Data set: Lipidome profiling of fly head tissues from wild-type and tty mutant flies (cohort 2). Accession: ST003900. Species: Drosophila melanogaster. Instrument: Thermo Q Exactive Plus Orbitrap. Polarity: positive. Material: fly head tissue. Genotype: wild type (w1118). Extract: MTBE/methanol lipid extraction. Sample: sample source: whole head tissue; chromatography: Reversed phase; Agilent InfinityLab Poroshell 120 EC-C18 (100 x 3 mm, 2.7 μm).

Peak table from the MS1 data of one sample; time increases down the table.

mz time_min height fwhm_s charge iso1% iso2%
483.408 9.59 3.1e5 11 - - -
465.277 9.59 2.2e5 3 - - -
977.098 9.59 1.1e5 6 - - -
594.943 9.60 1.2e5 11 - - -
378.321 9.60 5.3e5 11 1 25 -
531.329 9.60 3.6e5 8 - - -
567.354 9.60 2.2e5 12 - - -
306.300 9.60 1.8e5 4 - - -
1007.647 9.60 1.6e5 6 2 114 -
384.277 9.60 1.6e5 11 - - -
521.798 9.60 1.5e5 6 - - -
1066.687 9.61 1.1e6 11 - - -
482.404 9.61 1.0e6 11 - - -
975.640 9.61 9.7e5 7 - - -
1017.686 9.61 4.4e5 6 1 78 -
536.282 9.61 3.3e5 13 - - -
805.010 9.61 2.4e5 9 - - -
921.407 9.61 2.4e5 17 1 34 -
1045.708 9.61 1.8e5 10 1 56 -
708.342 9.61 1.7e5 12 - - -
792.504 9.61 1.7e5 4 - - -
905.383 9.61 1.2e5 14 - - -
1043.702 9.62 6.1e5 11 - - -
581.403 9.62 4.1e5 16 - - -
336.310 9.62 3.7e5 11 - - -
413.319 9.62 2.9e5 16 - - -
818.546 9.62 2.1e5 15 - - -
1020.608 9.62 1.8e5 12 - - -
553.263 9.62 1.7e5 12 - - -
904.551 9.62 1.2e5 7 - - -
485.251 9.62 1.2e5 5 - - -
627.480 9.63 4.7e5 10 - - -
627.343 9.63 4.6e5 10 1 26 -
976.643 9.64 5.6e5 7 1 31 -
562.308 9.64 3.6e5 5 - - -
1021.156 9.64 2.1e5 7 2 81 -
499.308 9.64 1.9e5 8 - - -
436.274 9.64 1.5e5 8 - - -
1055.690 9.64 1.4e5 4 - - -
771.479 9.64 1.3e5 7 - - -
427.320 9.64 1.2e5 9 - - -
552.329 9.65 4.1e5 15 - - -
1067.691 9.65 3.5e5 12 - - -
544.839 9.65 2.5e5 9 - - -
1042.180 9.65 2.1e5 5 2 80 -
553.386 9.65 1.9e5 12 - - -
465.295 9.65 1.9e5 10 - - -
1031.649 9.65 1.3e5 5 - - -
998.123 9.65 1.2e5 6 - - -
507.297 9.66 3.1e5 5 - - -
521.297 9.66 2.9e5 6 - - -
464.313 9.66 2.5e5 8 - - -
467.376 9.66 1.7e5 8 - - -
518.862 9.66 1.3e5 3 - - -
363.171 9.66 3.7e5 10 - - -
531.405 9.66 3.2e5 11 - - -
604.345 9.66 3.1e5 9 - - -
774.520 9.66 2.8e5 7 1 39 -
487.359 9.66 2.7e5 15 - - -
407.237 9.66 2.5e5 10 - - -
796.532 9.66 2.4e5 5 2 65 -
311.255 9.66 2.3e5 12 - - -
353.324 9.66 2.1e5 9 - - -
628.483 9.66 2.0e5 14 - - -
626.327 9.66 1.8e5 12 1 47 -
805.512 9.66 1.7e5 10 - - -
348.347 9.66 1.6e5 12 - - -
543.293 9.66 1.5e5 13 - - -
1072.727 9.66 1.4e5 10 - - -
397.271 9.66 1.4e5 20 - - -
333.242 9.67 1.1e6 11 - - -
450.276 9.67 9.4e5 10 1 26 -
374.302 9.67 9.1e5 16 1 35 -
464.292 9.67 6.5e5 10 - - -
423.430 9.67 5.5e5 13 1 27 -
385.153 9.67 4.9e5 11 1 27 -
481.294 9.67 4.7e5 5 - - -
620.322 9.67 4.5e5 9 1 46 -
443.333 9.67 4.4e5 8 - - -
528.392 9.67 4.0e5 11 - - -
464.358 9.67 3.4e5 11 - - -
472.331 9.67 2.8e5 9 - - -
315.231 9.67 2.7e5 10 - - -
550.374 9.67 2.3e5 11 - - -
1055.188 9.67 2.0e5 5 - - -
560.382 9.67 2.0e5 13 - - -
439.425 9.67 2.0e5 16 - - -
369.261 9.67 1.9e5 11 - - -
1053.683 9.67 1.7e5 7 1 84 -
449.302 9.67 1.5e5 6 - - -
348.310 9.67 1.4e5 6 - - -
687.398 9.67 1.4e5 6 - - -
587.319 9.67 1.3e5 5 - - -
588.417 9.67 1.2e5 4 - - -
521.976 9.67 1.2e5 9 - - -
702.325 9.67 1.2e5 6 - - -
1020.655 9.68 1.6e5 11 - - -
355.224 9.69 3.5e5 16 - - -
562.318 9.69 1.9e5 12 - - -
507.799 9.69 1.5e5 10 - - -
